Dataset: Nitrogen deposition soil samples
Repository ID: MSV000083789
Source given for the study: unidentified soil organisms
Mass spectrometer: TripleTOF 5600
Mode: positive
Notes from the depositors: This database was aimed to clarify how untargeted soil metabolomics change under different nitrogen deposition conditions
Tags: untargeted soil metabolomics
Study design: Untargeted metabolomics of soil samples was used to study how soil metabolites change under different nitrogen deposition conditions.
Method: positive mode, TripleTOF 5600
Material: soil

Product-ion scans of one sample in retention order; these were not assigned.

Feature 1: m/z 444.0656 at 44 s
444.0688=100  261.0275=71  243.0160=66  158.9966=48  98.9759=42  170.9977=29  282.0127=27  321.0498=24  182.9946=23  201.0048=20  381.0775=13  140.9897=13  143.0002=10  124.9881=7  110.9776=4  222.0002=4  381.0602=3

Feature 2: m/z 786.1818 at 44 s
444.0616=100  381.0615=16  786.1702=16  243.0195=11  261.0266=9  441.1104=7  723.1547=5  723.1835=5  158.9969=4  321.0454=4

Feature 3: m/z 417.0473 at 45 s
261.0282=100  243.0145=45  158.9959=41  381.0670=37  98.9772=32  201.0057=31  182.9953=29  170.9983=27  321.0393=20  143.0015=19  183.0080=13  110.9742=11  140.9870=7  417.0506=6

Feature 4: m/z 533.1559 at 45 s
362.0962=100  219.0146=33  281.0717=25  182.0325=23  85.0293=23  98.9781=15  182.9976=13  170.9979=13  243.0174=11  97.0311=10  158.9964=9  272.0638=8  261.0302=8  381.0679=7  201.0123=7  143.0194=6

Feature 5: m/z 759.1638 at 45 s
723.1897=100  417.0461=84  759.1725=63  723.1608=53  381.0663=51  381.0813=45  441.0889=43  261.0270=40  163.0613=30  365.0984=16  417.0702=11  231.0119=10  243.0211=7  145.0498=7  325.1117=6  723.2460=5  170.9928=5  85.0278=5  321.0456=5  321.0608=5  97.0290=4

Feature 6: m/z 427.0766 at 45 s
261.0308=100  98.9736=66  381.0660=65  182.9960=59  321.0503=54  243.0192=47  158.9960=45  201.0019=23  143.0031=23  124.9895=22  140.9850=18  144.9818=13  110.9721=12  170.9975=11  84.9605=8  243.0329=6  242.9950=4

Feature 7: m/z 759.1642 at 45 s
723.1896=100  417.0442=71  759.1580=44  381.0767=37  261.0310=31  441.0883=30  365.1043=25  381.0620=21  441.1075=14  321.0419=10  501.1282=6  723.2391=5

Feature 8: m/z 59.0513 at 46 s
43.0203=100  42.0125=15  59.0517=5  42.0191=4

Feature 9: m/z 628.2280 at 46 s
163.0592=100  286.1147=72  360.1540=68  325.1133=61  145.0474=48  180.0868=23  85.0298=12  143.0005=10  360.1335=8  106.0494=4

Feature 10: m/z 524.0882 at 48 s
444.0704=100  243.0144=18  282.0103=13  261.0258=13  381.0797=12  243.0262=9  136.0723=9  353.0962=7  165.0528=5  158.9978=5

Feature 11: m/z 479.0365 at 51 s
479.0392=100  316.9785=48  256.9689=33  298.9718=27  196.9429=11  317.0033=8  220.9413=8  182.9964=7  137.0436=7  136.9232=6  98.9732=4  110.9731=4  85.0310=3  417.0457=2  381.0659=2

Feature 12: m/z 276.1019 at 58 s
244.0761=100  200.0894=78  141.0094=33  125.0178=25  98.0255=15  168.1153=10  97.0421=7  138.0573=4

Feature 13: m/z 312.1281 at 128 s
312.1289=100  208.0840=65  280.1067=55  178.0732=29  163.0621=14  171.0808=10  239.1395=9  191.0543=8  46.0661=8  180.0910=6  122.0314=5  98.9846=3

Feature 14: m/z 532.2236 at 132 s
247.1146=100  197.0828=26  109.0271=24  127.0435=20  215.0898=20  97.0291=18  141.0542=16  71.0484=8  145.0511=5

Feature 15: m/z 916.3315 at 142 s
177.0766=100

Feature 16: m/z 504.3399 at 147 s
504.3401=100  459.2885=63  133.0880=23  459.2574=20  89.0632=14  177.1076=14  265.1633=8  46.0675=6  45.0350=5

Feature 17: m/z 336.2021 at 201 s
46.0680=100  101.0592=35  67.0547=25  147.0150=21  209.1185=19  173.0809=17  84.9622=16  175.0273=12  147.0372=11

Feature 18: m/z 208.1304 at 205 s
46.0686=100  56.9653=82  106.0627=64  84.9583=57  145.0188=56  101.9568=47  56.9447=47  72.9389=40  98.9768=15  81.0770=14  41.0397=10

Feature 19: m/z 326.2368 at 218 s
98.9847=100  59.0525=56  109.0982=37  206.0054=36  73.0325=32  84.9612=30  291.2081=26  117.0912=19  290.2122=17  99.0443=15  97.0318=15  155.0792=13  87.0467=9  46.0661=7  69.0712=4

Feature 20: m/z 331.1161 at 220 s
215.0704=100  247.0967=91  183.0470=47  289.1071=40  98.9844=24  187.0729=23  155.0464=23  200.0471=17  91.0525=8  140.9160=7  128.0629=7  43.0235=6  232.0698=4

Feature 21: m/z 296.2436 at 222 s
46.0680=100  251.1850=22  296.2396=17  133.0839=15  149.0297=12  89.0611=11  195.1198=5

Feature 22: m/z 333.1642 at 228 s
244.0388=100  231.9043=89  98.9879=85  80.0551=76  156.9102=53  211.0615=31  84.9606=29  46.0669=14

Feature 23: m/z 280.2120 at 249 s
150.0263=100  149.0239=86  46.0684=48  122.0337=15  57.0717=13  121.0315=10  94.0366=9  74.0970=5

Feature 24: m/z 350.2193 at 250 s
46.0686=100  115.0724=19  84.9594=16  157.0856=15  162.1111=8

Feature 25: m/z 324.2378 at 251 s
46.0681=100  149.0236=37  179.9327=12  79.0606=10

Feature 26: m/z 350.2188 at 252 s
46.0675=100  84.9633=23  332.2171=19  129.0695=14  258.2370=7

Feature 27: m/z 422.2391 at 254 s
46.0680=100  291.1606=61  422.2437=49  69.0353=38  101.0600=22  80.0544=21  181.0899=13  377.1798=9  83.0853=9  281.0918=8  259.1202=8  155.0605=6  86.0931=4  73.0294=4

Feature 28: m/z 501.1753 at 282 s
501.1789=100  455.2678=27  399.1481=19  245.0841=10  219.0671=9  137.0594=7  167.0723=4

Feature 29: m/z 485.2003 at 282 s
485.2039=100  295.1115=16  381.1540=15  299.1156=10  295.1288=9  209.0727=8  209.0837=8  213.0814=6  385.1529=6  281.0931=5  195.0603=3  299.0984=2

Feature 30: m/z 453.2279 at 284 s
453.2269=100  348.1823=31  223.0918=11  320.1886=9  227.1076=5  231.1409=4  104.0447=2  328.1546=2  211.1263=2  149.1315=1  135.0831=1
